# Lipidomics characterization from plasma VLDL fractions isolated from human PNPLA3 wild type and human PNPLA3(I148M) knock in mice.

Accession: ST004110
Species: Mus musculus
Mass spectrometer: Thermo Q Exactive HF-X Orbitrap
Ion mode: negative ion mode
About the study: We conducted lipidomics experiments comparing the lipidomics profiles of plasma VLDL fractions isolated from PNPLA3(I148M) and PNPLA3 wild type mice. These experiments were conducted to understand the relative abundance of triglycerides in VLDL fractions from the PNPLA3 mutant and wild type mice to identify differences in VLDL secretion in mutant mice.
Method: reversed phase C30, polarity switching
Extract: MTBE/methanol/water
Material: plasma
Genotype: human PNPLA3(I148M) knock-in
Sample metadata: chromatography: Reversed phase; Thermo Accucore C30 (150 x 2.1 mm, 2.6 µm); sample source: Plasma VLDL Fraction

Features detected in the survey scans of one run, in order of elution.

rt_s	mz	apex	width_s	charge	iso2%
1321	440.420	7.2e4	16	-	-
1322	384.084	1.4e5	11	-	-
1322	458.895	1.3e5	60	-	-
1322	358.087	1.2e5	47	-	-
1322	213.099	8.9e4	25	-	-
1322	496.482	8.2e4	6	-	-
1322	460.892	7.4e4	6	-	-
1323	654.612	9.9e4	10	-	-
1324	798.608	1.4e5	57	-	-
1324	426.985	1.2e5	60	-	-
1324	346.872	9.7e4	11	-	-
1324	508.895	9.2e4	25	-	-
1324	471.943	9.2e4	6	-	-
1324	348.870	9.2e4	9	-	-
1324	317.966	7.1e4	7	-	-
1325	262.990	1.0e5	38	-	-
1325	486.953	7.4e4	6	-	-
1325	208.050	6.7e4	7	-	-
1326	201.113	9.3e4	11	-	-
1326	276.104	9.2e4	6	-	-
1327	472.936	1.3e5	95	-	-
1327	510.498	9.4e4	19	-	-
1327	581.534	8.1e4	16	-	-
1327	669.629	1.4e5	24	-	-
1327	570.890	1.2e5	38	-	-
1327	556.871	9.9e4	31	-	-
1327	705.713	8.5e4	9	-	-
1328	384.084	1.1e5	10	-	-
1328	744.600	7.1e4	9	-	-
1329	249.219	1.2e5	13	-	-
1329	399.150	8.9e4	15	-	-
1329	697.660	8.6e4	9	-	-
1329	504.878	8.6e4	14	-	-
1330	753.723	8.9e4	9	-	-
1330	552.545	8.3e4	9	-	-
1331	636.639	1.3e5	29	-	-
1331	608.608	9.4e4	9	-	-
1331	212.911	7.8e4	5	-	-
1331	548.883	7.6e4	13	-	-
1331	594.964	7.6e4	11	-	-
1332	492.856	1.3e5	84	-	-
1332	467.948	1.2e5	6	-	-
1332	736.587	1.2e5	29	-	-
1332	727.649	1.0e5	9	-	-
1332	725.691	8.2e4	5	-	-
1332	446.906	7.0e4	4	-	-
1333	681.640	2.1e5	77	-	-
1333	852.965	1.4e5	42	-	-
1333	456.898	1.0e5	17	-	-
1333	708.697	9.9e4	7	-	-
1333	383.353	9.0e4	28	-	-
1333	247.795	9.0e4	34	-	-
1333	400.109	8.7e4	14	-	-
1333	202.918	8.0e4	9	-	-
1333	331.113	7.8e4	9	-	-
1333	401.925	6.9e4	14	-	-
1334	221.154	8.6e4	15	-	-
1334	372.127	8.5e4	5	-	-
1334	231.049	7.3e4	7	-	-
1334	505.904	6.8e4	7	-	-
1334	262.075	1.1e5	16	-	-
1335	705.714	8.7e4	5	-	-
1336	737.703	1.2e5	29	-	-
1336	622.624	1.1e5	47	-	-
1336	496.483	1.1e5	18	-	-
1337	371.902	1.1e5	10	-	-
1337	386.130	1.1e5	8	-	-
1338	626.580	1.4e5	82	-	-
1338	652.634	9.6e4	10	-	-
1338	791.787	9.3e4	8	-	-
1338	371.169	7.8e4	11	-	-
1339	486.952	1.0e5	9	-	-
1339	854.962	9.6e4	25	-	-
1339	680.665	8.6e4	6	-	-
1340	227.028	1.1e5	5	-	-
1340	250.980	9.4e4	4	-	-
1340	606.849	8.0e4	7	-	-
1341	852.964	1.3e5	15	-	-
1341	594.591	1.2e5	5	-	-
1341	262.989	1.0e5	7	-	-
1341	588.835	9.4e4	10	-	-
1341	276.104	6.6e4	9	-	-
1341	762.603	1.8e5	101	-	-
1341	230.041	9.5e4	28	-	-
1341	301.527	8.7e4	10	-	-
1342	641.598	1.4e5	42	-	-
1342	669.629	1.1e5	8	-	-
1342	719.730	1.1e5	7	-	-
1342	286.116	7.0e4	11	-	-
1343	243.117	1.1e5	7	-	-
1343	250.160	1.0e5	38	-	-
1344	262.075	1.2e5	20	-	-
1344	439.889	9.2e4	15	-	-
1344	566.559	7.7e4	4	-	-
1345	273.121	1.2e5	43	-	-
1345	317.966	9.1e4	8	-	-
1346	249.010	1.5e5	5	-	-
1346	664.672	1.2e5	7	-	-
1346	736.730	1.0e5	10	-	-
1346	467.948	8.4e4	9	-	-
1346	346.873	8.3e4	5	-	-
1346	609.565	8.1e4	8	-	-
1346	510.498	7.9e4	9	-	-
1346	947.937	7.2e4	8	-	-
1347	224.958	1.9e5	41	-	-
1347	709.674	1.3e5	23	-	-
1347	892.878	1.0e5	21	-	-
1347	594.964	8.6e4	8	-	-
1347	402.985	7.3e4	14	-	-
1348	743.596	1.8e5	50	-	-
1348	429.358	1.0e5	4	-	-
1348	486.952	9.3e4	11	-	-
1348	697.661	1.4e5	11	-	-
1348	426.985	1.2e5	7	-	-
1348	323.036	8.5e4	8	-	-
1348	490.859	6.8e4	7	-	-
1349	371.902	6.9e4	10	-	-
1350	708.697	1.6e5	8	-	-
1350	371.169	1.0e5	13	-	-
1351	864.847	1.6e5	45	-	-
1351	278.111	1.3e5	36	-	-
1351	264.935	1.1e5	7	-	-
1351	221.154	1.1e5	75	-	-
1351	919.907	1.1e5	35	-	-
1351	622.624	9.8e4	8	-	-
1352	585.535	1.3e5	8	-	-
1352	466.945	1.2e5	47	-	-
1352	608.608	1.1e5	11	-	-
1352	201.113	9.8e4	16	-	-
1352	458.392	9.1e4	8	-	-
1353	556.871	1.1e5	16	-	-
1354	542.486	2.1e5	200	-	-
1354	570.517	1.5e5	87	-	-
1354	243.060	1.1e5	22	-	-
1354	456.898	1.0e5	16	-	-
1354	510.883	1.0e5	15	-	-
1354	239.129	8.7e4	10	-	-
1354	225.897	7.6e4	6	-	-
1355	669.630	1.0e5	13	-	-
1355	236.930	8.8e4	10	-	-
1356	213.099	1.1e5	10	-	-
1356	269.140	9.1e4	14	-	-
1357	737.703	1.3e5	13	-	-
1357	317.966	9.1e4	7	-	-
1357	494.853	8.9e4	12	-	-
1357	501.442	8.1e4	12	-	-
1358	836.816	1.7e5	25	-	-
1358	765.734	1.4e5	23	-	-
1358	682.644	9.8e4	15	-	-
1359	514.922	1.3e5	126	-	-
1359	384.084	1.2e5	36	-	-
1359	522.911	1.1e5	33	-	-
1360	232.932	1.6e5	26	-	-
1360	247.094	1.1e5	103	-	-
1360	919.906	8.9e4	5	-	-
1360	230.042	8.5e4	6	-	-
1361	709.676	1.0e5	4	-	-
1361	247.795	9.2e4	12	-	-
1362	341.158	9.9e4	15	-	-
1362	529.472	1.6e5	30	-	-
1362	598.549	1.5e5	69	-	-
1363	294.180	1.6e5	77	-	-
1363	249.150	1.3e5	36	-	-
1363	586.838	1.3e5	53	-	-
1363	458.895	1.3e5	34	-	-
1363	588.835	9.5e4	6	-	-
1364	242.176	2.2e5	155	-	-
1364	301.116	2.1e5	20	-	-
1364	257.126	1.4e5	46	-	-
1364	303.132	1.2e5	10	-	-
1364	407.146	1.1e5	16	-	-
1364	304.127	1.1e5	27	-	-
1364	460.892	9.3e4	26	-	-
1364	282.088	8.7e4	7	-	-
1364	219.110	7.1e4	7	-	-
1365	567.537	2.0e5	16	-	-
1365	510.882	1.8e5	11	-	-
1365	775.794	1.5e5	17	-	-
1365	636.640	1.2e5	9	-	-
1365	469.427	1.2e5	4	-	-
1365	267.011	1.1e5	16	-	-
1365	315.143	1.0e5	13	-	-
1365	399.151	9.1e4	11	-	-
1366	539.506	2.1e5	13	-	-
1366	292.090	2.1e5	10	-	-
1366	579.573	2.0e5	13	1	-
1366	691.699	2.0e5	12	-	-
1366	443.152	1.9e5	29	-	-
1366	705.714	1.9e5	10	-	-
1366	735.726	1.7e5	23	1	-
1366	608.608	1.7e5	8	-	-
1366	439.890	1.6e5	7	-	-
1366	761.777	1.5e5	10	-	-
1366	332.923	1.5e5	7	-	-
1366	469.914	1.5e5	11	-	-
1366	400.109	1.4e5	17	-	-
1366	553.523	1.4e5	12	-	-
1366	329.159	1.3e5	13	-	-
1366	489.930	1.3e5	4	-	-
1366	852.965	1.3e5	21	-	-
1366	225.897	1.2e5	9	-	-
1366	763.756	1.2e5	56	-	-
1366	293.103	1.2e5	12	-	-
1366	506.873	1.2e5	19	-	-
1366	854.962	1.1e5	24	-	-
1366	376.904	1.1e5	5	-	-
1366	294.952	1.1e5	14	-	-
1366	244.107	1.1e5	103	-	-
1366	355.124	1.0e5	8	-	-
1366	457.920	9.4e4	5	-	-
1366	383.119	8.0e4	12	-	-
1367	397.369	2.2e5	12	-	-
1367	402.985	2.1e5	6	-	-
1367	343.926	2.0e5	5	-	-
1367	310.931	1.9e5	10	-	-
1367	719.730	1.8e5	15	-	-
1367	414.125	1.8e5	14	-	-
1367	578.870	1.8e5	11	-	-
1367	321.944	1.7e5	6	-	-
1367	428.102	1.7e5	15	-	-
1367	300.082	1.7e5	11	-	-
1367	401.926	1.7e5	8	-	-
1367	253.089	1.6e5	13	-	-
1367	327.093	1.6e5	9	-	-
1367	400.910	1.6e5	6	-	-
1367	314.109	1.6e5	17	-	-
1367	470.973	1.5e5	15	-	-
1367	371.902	1.5e5	10	-	-
1367	218.078	1.5e5	81	-	-
1367	334.998	1.5e5	5	-	-
1367	446.906	1.5e5	9	-	-
1367	301.077	1.4e5	10	-	-
1367	273.121	1.4e5	34	-	-
1367	819.819	1.3e5	9	-	-
1367	362.941	1.2e5	4	-	-
1367	265.951	1.2e5	4	-	-
1367	291.087	1.2e5	6	-	-
1367	371.168	1.1e5	9	-	-
1367	845.872	1.1e5	6	-	-
1367	364.878	1.1e5	7	-	-
1367	208.049	1.0e5	9	-	-
1367	250.981	8.4e4	21	-	-
1367	525.907	8.3e4	6	-	-
1367	356.120	8.1e4	7	-	-
1367	444.892	7.8e4	3	-	-
1368	455.152	2.0e5	17	-	-
1368	747.763	1.8e5	4	-	-
1368	535.936	1.8e5	5	-	-
1368	278.111	1.6e5	12	-	-
1368	693.679	1.5e5	7	-	-
1368	525.471	1.5e5	98	-	-
1368	367.907	1.4e5	26	-	-
1368	665.648	1.4e5	10	-	-
1368	557.918	1.3e5	7	-	-
1368	246.978	1.2e5	6	-	-
1368	361.149	1.2e5	5	-	-
1368	255.110	1.1e5	8	-	-
1368	246.121	1.1e5	12	-	-
1368	646.858	1.0e5	8	-	-
1368	507.877	9.0e4	7	-	-
1368	957.996	8.1e4	6	-	-
1368	286.027	1.7e5	7	-	-
1368	308.917	1.5e5	5	-	-
1368	386.130	1.5e5	24	-	-
1368	1011.873	1.4e5	8	-	-
1368	383.354	1.4e5	17	-	-
1368	497.440	1.1e5	33	-	-
1368	594.592	1.1e5	7	-	-
1368	202.929	9.4e4	8	-	-
1368	309.171	8.0e4	12	-	-
1368	236.930	7.9e4	8	-	-
1368	458.392	7.5e4	8	-	-
1369	357.153	1.9e5	23	-	-
1369	455.412	1.9e5	27	-	-
1369	656.886	1.6e5	18	-	-
1369	702.589	1.6e5	38	-	-
1369	241.095	1.3e5	81	-	-
1369	733.746	1.2e5	17	-	-
1369	264.095	1.2e5	9	-	-
1369	358.087	1.2e5	14	-	-
1369	508.894	1.1e5	25	-	-
1369	429.357	1.0e5	7	-	-
1369	301.527	9.7e4	18	-	-
1369	721.709	8.8e4	4	-	-
1369	490.859	8.4e4	13	-	-
1369	239.073	8.0e4	4	-	-
1370	521.915	1.5e5	23	-	-
1370	710.650	1.3e5	11	-	-
1370	588.836	1.1e5	4	-	-
1370	692.702	9.8e4	6	-	-
1371	236.106	1.4e5	66	-	-
1372	454.436	1.4e5	22	-	-
1372	725.692	1.1e5	13	-	-
1373	719.588	8.2e4	10	-	-
1373	202.918	6.7e4	6	-	-
1373	472.408	6.5e4	8	-	-
1374	482.958	2.0e5	27	-	-
1374	540.858	1.6e5	110	-	-
1374	737.703	1.3e5	31	-	-
1374	682.644	9.1e4	16	-	-
1374	494.853	8.3e4	11	-	-
1374	497.422	6.9e4	6	-	-
1375	553.503	1.1e5	29	-	-
1375	215.128	8.5e4	3	-	-
1375	613.566	1.2e5	25	-	-
1375	654.612	1.0e5	17	-	-
1375	669.629	9.4e4	8	-	-
1375	323.036	7.6e4	5	-	-
1376	201.113	1.0e5	18	-	-
1376	236.930	9.3e4	5	-	-
1376	277.145	9.2e4	20	-	-
1376	229.144	7.5e4	10	-	-
1376	636.639	6.6e4	6	-	-
1376	229.108	6.6e4	8	-	-
1377	247.795	9.5e4	17	-	-
1377	765.734	9.4e4	15	-	-
1378	333.939	7.7e4	11	-	-
1379	456.898	1.3e5	87	-	-
1379	249.010	1.3e5	7	-	-
1379	892.879	1.1e5	12	-	-
1379	331.113	9.1e4	5	-	-
1379	301.525	7.9e4	6	-	-
1380	808.784	1.9e5	128	-	-
1380	641.598	1.5e5	6	-	-
1380	594.964	8.4e4	14	-	-
1380	439.890	8.2e4	5	-	-
1381	285.968	1.2e5	14	-	-
1381	315.143	6.6e4	6	-	-
1383	248.731	1.7e5	40	-	-
1383	626.580	1.2e5	17	-	-
1383	920.909	1.1e5	4	-	-
1383	524.514	9.0e4	7	-	-
1383	257.125	7.6e4	6	-	-
1383	230.098	1.9e5	26	-	-
1383	702.589	1.3e5	11	-	-
1383	501.441	7.8e4	8	-	-
1384	250.160	1.3e5	21	-	-
1384	588.836	9.6e4	13	-	-
1384	371.902	9.3e4	28	-	-
1385	891.875	1.9e5	94	-	-
1385	249.150	1.2e5	10	-	-
1385	719.730	1.0e5	8	-	-
1385	208.073	6.6e4	12	-	-
1386	224.956	2.0e5	25	-	-
1386	586.838	1.6e5	101	-	-
1386	383.354	1.0e5	11	-	-
1386	443.374	9.1e4	7	-	-
1386	230.042	8.7e4	15	-	-
1386	290.111	7.8e4	14	-	-
1386	484.446	7.6e4	3	-	-
1388	248.938	1.5e5	9	-	-
1388	253.089	1.0e5	10	-	-
1388	947.938	8.5e4	8	-	-
1389	249.119	1.0e5	38	-	-
1389	276.104	8.5e4	11	-	-
1389	574.820	7.9e4	6	-	-
1389	538.530	7.1e4	11	-	-
1389	570.890	1.1e5	10	-	-
1389	315.104	1.1e5	8	-	-
1389	300.976	1.0e5	25	-	-
1389	719.588	9.2e4	12	-	-
1389	215.128	7.0e4	6	-	-
1390	247.094	1.1e5	17	-	-
1390	542.856	1.1e5	31	-	-
1390	250.981	1.1e5	27	-	-
1391	838.949	1.2e5	29	-	-
1391	262.124	1.2e5	35	-	-
1392	414.125	1.3e5	87	-	-
1392	212.911	1.3e5	8	-	-
1392	736.586	1.2e5	30	-	-
1392	705.715	8.5e4	14	-	-
1392	470.913	7.9e4	15	-	-
1393	500.907	1.5e5	87	-	-
1393	329.159	1.0e5	17	-	-
1393	231.048	1.0e5	6	-	-
1394	864.847	1.7e5	43	-	-
1394	344.091	1.3e5	8	-	-
1394	678.686	8.7e4	17	-	-
1394	490.859	7.9e4	11	-	-
1394	345.983	6.4e4	8	-	-
1395	333.938	7.9e4	7	-	-
1396	224.960	1.7e5	9	-	-
1396	556.871	1.2e5	11	-	-
1396	719.730	1.0e5	23	-	-
1396	714.625	9.2e4	6	-	-
1396	202.918	6.4e4	11	-	-
1396	733.745	8.8e4	10	-	-
1396	237.088	7.4e4	8	-	-
1397	257.126	1.1e5	19	-	-
1397	248.826	8.9e4	11	-	-
1397	522.911	8.9e4	23	-	-
1397	548.884	8.5e4	6	-	-
1398	358.087	1.1e5	17	-	-
1398	744.598	6.4e4	5	-	-
1399	458.895	1.2e5	24	-	-
1399	239.129	1.1e5	31	-	-
1400	508.895	1.3e5	18	-	-
1400	467.948	1.2e5	45	-	-
1400	213.099	1.1e5	28	-	-
1400	606.849	9.5e4	12	-	-
